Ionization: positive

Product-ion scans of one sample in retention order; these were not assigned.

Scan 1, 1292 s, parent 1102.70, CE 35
	665.26 100
	666.32 84
	1084.61 43
	647.28 31
	485.39 29
	648.33 25
	486.33 24
	1044.41 20
	892.49 15
	1083.40 15
	607.33 10
	971.43 9
	891.60 9
	608.30 8
	1043.32 7
	339.15 7
	632.43 5
	893.31 5
	514.29 5
	989.55 5
	835.32 5
	834.31 5
	1074.45 5
	504.23 4
	745.37 4
	487.34 4
	874.61 4
	536.31 4

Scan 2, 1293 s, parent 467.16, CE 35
	308.10 100

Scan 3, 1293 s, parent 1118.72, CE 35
	1046.41 100
	942.82 83
	1075.49 63
	575.64 55
	838.48 49
	769.41 43
	667.43 41
	1100.16 29
	785.19 25
	758.46 22
	1066.69 17
	748.38 15
	941.63 12
	730.95 9
	893.71 5

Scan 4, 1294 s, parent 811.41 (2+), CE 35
	737.10 100
	680.48 63
	736.50 52
	1165.53 20
	788.25 19
	679.82 18
	666.28 17
	722.73 14
	793.46 11
	1222.56 11
	1164.56 10
	789.00 9
	1066.48 9
	794.34 9
	1166.48 7
	727.93 7
	723.52 6
	802.04 6
	1065.52 6
	1221.57 5
	995.65 4
	738.15 4

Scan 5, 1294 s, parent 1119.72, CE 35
	666.39 100
	695.84 89
	1007.00 83
	1085.52 56

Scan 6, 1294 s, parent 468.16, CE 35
	308.13 100
	309.13 99
	179.15 4

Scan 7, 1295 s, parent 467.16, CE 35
	308.12 100

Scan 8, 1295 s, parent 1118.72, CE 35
	1044.64 100
	1083.01 30
	1030.61 18
	682.32 13

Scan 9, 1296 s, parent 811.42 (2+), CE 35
	736.60 100
	680.05 53
	737.49 20
	788.14 17
	1164.53 15
	666.21 14
	722.74 12
	1165.59 10
	1065.44 8
	680.99 8
	801.73 8
	793.07 8
	1221.56 5
	793.80 5
	727.78 5
	1066.45 4
	1222.59 4

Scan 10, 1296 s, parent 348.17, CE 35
	317.06 100
	330.14 69
	273.06 52
	331.22 45
	201.10 39
	174.15 18
	288.10 8

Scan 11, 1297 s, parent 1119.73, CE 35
	1095.58 100
	853.34 54
	427.27 36
	609.39 33
	573.74 32
	610.19 22
	1002.07 22
	762.32 17
	1101.08 14
	962.80 9
	777.53 7
	836.06 5

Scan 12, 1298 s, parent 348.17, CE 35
	317.05 100
	330.13 67
	273.18 47
	331.22 39
	201.20 33
	174.15 17
	288.08 5
	175.21 5

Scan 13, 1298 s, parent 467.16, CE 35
	308.11 100

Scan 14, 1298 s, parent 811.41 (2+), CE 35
	736.96 100
	680.46 50
	736.30 37
	679.78 22
	788.24 19
	1165.54 18
	722.60 16
	793.51 15
	666.10 14
	1164.54 14
	1066.46 9
	1222.60 8
	789.01 7
	728.05 7
	1065.43 6
	801.84 6
	1166.63 5
	1221.59 5
	737.88 5
	666.90 5
	994.40 4
	794.53 4

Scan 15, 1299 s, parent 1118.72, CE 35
	705.15 100
	508.32 68
	1001.39 57
	779.07 54
	622.36 53
	646.90 45
	580.18 38
	962.84 19

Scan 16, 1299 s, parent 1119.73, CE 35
	338.22 100
	869.02 94
	896.35 88
	836.52 81
	551.14 69
	313.48 58
	895.23 34
	995.52 34
	1031.65 14

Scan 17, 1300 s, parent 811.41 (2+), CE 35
	736.56 100
	680.11 49
	737.44 26
	788.12 16
	1164.56 15
	1165.57 12
	666.60 11
	723.18 10
	680.98 10
	722.35 9
	793.22 7
	1065.46 6
	1222.59 6
	665.70 5
	1221.56 5
	788.98 5
	1066.48 5
	802.13 5

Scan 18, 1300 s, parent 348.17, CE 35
	317.07 100
	330.19 68
	273.11 54
	331.25 47
	201.19 40
	174.10 17
	288.09 8

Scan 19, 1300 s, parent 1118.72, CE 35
	893.38 100
	1031.28 75
	611.25 64
	681.35 56
	555.42 34
	378.09 29

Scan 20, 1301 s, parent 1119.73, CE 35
	1101.67 100
	948.81 35
	873.42 33
	938.94 25
	1101.05 22
	894.10 21
	1026.29 11
	1102.58 9
	355.34 6

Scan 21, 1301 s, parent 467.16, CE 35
	308.07 100

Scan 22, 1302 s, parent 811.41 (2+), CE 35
	736.65 100
	680.14 48
	737.48 27
	788.16 20
	666.11 17
	722.82 15
	1165.54 14
	681.07 12
	1164.52 11
	793.69 9
	1222.68 7
	1066.45 7
	801.93 6
	1065.46 6
	788.88 5
	1221.66 5
	1166.53 4
	792.86 4
	994.51 4
	727.64 4

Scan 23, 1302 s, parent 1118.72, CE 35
	1100.24 100
	649.47 91
	1034.56 77
	955.17 76
	738.96 64
	1002.97 60
	339.24 44
	938.01 39
	754.42 27
	957.27 18

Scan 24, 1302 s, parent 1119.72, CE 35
	1074.29 100
	1080.98 89
	971.28 72
	981.20 57
	957.54 52
	1028.59 44
	1088.97 41
	1061.66 38
	1101.98 29
	703.20 19
	759.39 17
	1093.01 14
	1012.60 11
	863.57 7

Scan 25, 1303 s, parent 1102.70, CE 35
	665.25 100
	666.24 85
	1084.50 48
	647.27 31
	648.36 25
	486.23 25
	485.32 22
	1044.44 22
	1083.59 13
	892.35 11
	1043.46 10
	893.39 9
	504.24 8
	608.38 7
	339.27 7
	891.30 6
	607.32 6
	487.29 6
	971.53 5
	1074.38 5
	746.09 4

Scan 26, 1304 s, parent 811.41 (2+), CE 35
	736.68 100
	680.12 52
	737.47 24
	788.24 18
	666.13 18
	681.00 15
	1165.53 14
	722.72 14
	1164.51 12
	1065.48 7
	1222.53 7
	1066.58 6
	788.89 5
	793.18 5
	1221.64 5
	801.70 5
	794.06 5

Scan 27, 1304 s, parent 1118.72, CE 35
	1052.84 100
	1043.95 91
	703.46 39
	667.22 38
	572.15 30
	807.27 16

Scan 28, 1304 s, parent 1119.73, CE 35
	1087.24 100
	1027.76 75
	1104.40 68
	1075.49 47
	375.89 44
	689.23 43
	587.21 42
	775.18 31
	1101.45 24
	608.98 18

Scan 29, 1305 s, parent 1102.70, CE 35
	665.30 100
	666.36 78
	1084.49 46
	485.28 29
	648.38 28
	647.29 27
	486.24 20
	1044.41 19
	1083.57 16
	892.36 15
	1043.38 13
	607.24 13
	891.40 11
	339.24 10
	971.34 7
	893.23 7
	504.35 6
	608.38 5
	598.15 5
	988.31 5
	989.43 5
	835.42 4
	746.48 4

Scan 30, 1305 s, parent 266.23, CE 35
	237.92 100
	249.09 64
	202.02 58
	250.32 40
	251.08 39
	248.29 26
	166.06 11
	225.11 8
	239.11 8
	167.20 6
	223.12 5
	174.10 5

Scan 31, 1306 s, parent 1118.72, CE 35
	1046.33 100
	1058.63 96
	1095.74 96
	1088.41 78
	649.55 73
	947.03 72
	791.27 65
	1056.32 64
	1043.66 43
	969.13 31
	564.56 30
	956.31 29
	1038.91 28
	1098.56 23
	682.23 21
	794.15 18

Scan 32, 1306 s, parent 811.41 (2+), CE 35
	736.74 100
	680.25 50
	737.47 31
	788.44 24
	666.30 16
	680.92 13
	722.79 12
	1165.57 12
	1164.73 11
	793.68 8
	1222.66 8
	1066.52 7
	1065.45 6
	1166.54 6
	723.41 5
	1221.67 5
	995.47 4
	802.01 4

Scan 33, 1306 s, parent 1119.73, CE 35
	1083.26 100
	1070.88 65
	1075.68 60
	693.94 36
	1094.32 35
	1000.41 35
	1090.39 34
	918.57 22
	620.18 9
	942.79 8

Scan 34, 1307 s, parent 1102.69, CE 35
	665.28 100
	666.36 85
	1084.63 50
	647.19 31
	486.34 26
	485.36 26
	648.27 23
	1044.47 21
	1083.75 19
	1043.53 11
	607.37 11
	971.46 10
	892.37 9
	893.49 9
	608.42 8
	339.21 8
	1074.46 6
	536.26 6
	487.39 6
	874.55 6
	891.39 5
	504.28 5
	599.41 5
	391.29 5
	835.24 4
	746.43 4
	989.51 4
	340.17 4

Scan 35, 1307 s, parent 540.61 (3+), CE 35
	401.19 100
	474.65 93
	319.56 62
	472.26 59
	316.27 53
	361.43 47
	872.10 41
	334.88 39
	462.42 36
	505.42 35
	679.67 34
	520.84 33
	481.19 30
	327.03 28
	283.09 27
	437.44 26
	259.35 21
	292.27 21
	496.59 21
	948.39 21
	393.73 20
	523.17 20
	398.24 20
	424.95 19
	271.39 16
	314.35 16
	869.14 14
	375.95 14

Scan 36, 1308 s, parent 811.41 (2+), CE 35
	736.61 100
	680.05 47
	737.47 16
	1164.47 14
	788.71 12
	666.10 12
	722.79 11
	787.91 11
	1165.50 10
	681.05 8
	1221.61 6
	1065.43 6
	793.19 5
	1222.63 5
	801.70 4

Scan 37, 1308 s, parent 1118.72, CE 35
	1100.70 100
	1051.70 69
	1070.85 50
	894.60 41
	1082.29 40
	557.13 39
	525.86 33
	1107.54 17
	956.37 14
	610.50 11

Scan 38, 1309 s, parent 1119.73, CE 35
	675.83 100
	1082.87 43
	588.39 39
	495.31 19
	448.31 13
	991.41 6

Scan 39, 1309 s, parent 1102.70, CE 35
	665.31 100
	666.36 61
	1084.57 34
	647.31 25
	485.36 20
	648.34 18
	1083.52 18
	1044.35 18
	486.28 18
	607.20 12
	892.58 10
	971.41 9
	1043.31 7
	339.16 6
	608.32 6
	504.25 5
	891.61 4
	893.58 4

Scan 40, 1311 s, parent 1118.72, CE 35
	347.93 100
	692.17 69
	1087.57 65
	1073.81 61
	334.34 50
	1057.08 45
	894.56 37
	582.51 20
	471.01 15
	707.20 12

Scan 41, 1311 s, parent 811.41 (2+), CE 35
	736.65 100
	680.11 53
	737.51 26
	1165.55 14
	1164.53 14
	666.13 14
	788.33 13
	722.71 12
	793.56 11
	681.01 11
	1222.59 7
	787.69 7
	802.01 7
	1221.56 7
	1065.41 7
	1166.52 5
	789.11 5
	1066.40 4

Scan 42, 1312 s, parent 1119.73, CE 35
	1093.02 100
	598.63 89
	1066.72 66

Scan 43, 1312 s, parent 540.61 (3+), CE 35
	522.05 100
	736.42 96
	495.29 52
	525.77 30
	339.02 28
	510.64 27
	426.62 26
	453.68 26
	491.27 23
	504.23 22
	424.32 19
	480.89 19
	523.49 17
	308.18 17
	462.49 16
	476.93 15
	373.86 13
	379.18 11
	451.14 11
	505.45 10
	193.86 9
	434.47 9
	868.52 8
	468.87 8
	496.97 7
	376.11 6
	202.87 6
	438.31 5

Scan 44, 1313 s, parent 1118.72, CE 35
	489.42 100
	665.92 54
	910.78 40
	532.94 34
	444.18 33
	412.35 19
	845.43 17

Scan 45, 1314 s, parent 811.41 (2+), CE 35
	736.72 100
	680.18 48
	737.49 29
	1165.61 20
	788.30 18
	680.99 16
	1164.54 12
	722.72 12
	666.43 9
	1222.56 8
	794.00 8
	1166.69 7
	788.90 7
	1065.53 7
	1221.65 6
	1066.51 6
	793.35 6
	728.11 6
	801.70 4
	723.44 4

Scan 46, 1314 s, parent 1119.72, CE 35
	1075.62 100
	855.99 62
	608.89 56
	1055.79 45
	649.36 44
	876.37 41
	1102.11 36
	925.39 35
	828.39 30
	364.23 29
	882.00 25
	765.08 22
	666.03 17
	823.64 10
	951.23 8

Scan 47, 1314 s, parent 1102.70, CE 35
	665.31 100
	666.31 96
	1084.77 52
	647.31 36
	648.30 33
	485.32 29
	1044.53 21
	486.27 20
	1083.91 18
	892.50 15
	608.26 9
	339.25 9
	989.50 8
	487.33 8
	1043.66 8
	893.45 6
	607.21 6
	875.92 6
	891.69 6
	633.15 5
	505.40 5
	860.42 5
	504.37 5
	746.29 4
	835.36 4

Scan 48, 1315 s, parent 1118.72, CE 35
	681.36 100
	1039.71 70
	971.77 52
	412.14 50
	1102.62 24
	1082.00 23
	484.12 23
	920.52 14
	925.35 7
	1083.53 7

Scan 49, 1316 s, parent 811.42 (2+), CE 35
	736.98 100
	680.13 75
	736.37 68
	788.17 24
	1164.62 20
	722.66 20
	1165.58 18
	666.07 18
	681.01 15
	1065.45 11
	793.15 10
	1222.53 8
	1221.54 8
	801.64 7
	789.02 6
	727.82 6
	793.86 6
	1066.50 5
	995.42 5
	737.88 5
	728.58 5
	994.40 5
	723.57 4
	1166.61 4

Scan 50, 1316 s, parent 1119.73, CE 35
	867.69 100
	1065.45 53
	731.12 38
	1100.76 29
	627.56 28
	954.06 28
	799.46 21
	1095.48 21
	1083.60 7

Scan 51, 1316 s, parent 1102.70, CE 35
	665.25 100
	666.34 94
	1084.67 47
	647.26 31
	648.31 30
	485.34 28
	1044.32 20
	892.48 17
	1083.56 16
	1043.43 14
	486.26 13
	891.61 10
	607.31 9
	971.58 8
	504.30 8
	608.29 8
	339.17 7
	970.42 7
	487.27 6
	598.49 6
	893.44 6
	1074.51 6
	391.19 5
	536.32 5
	505.35 5
	746.36 5
	989.33 4
	988.30 4
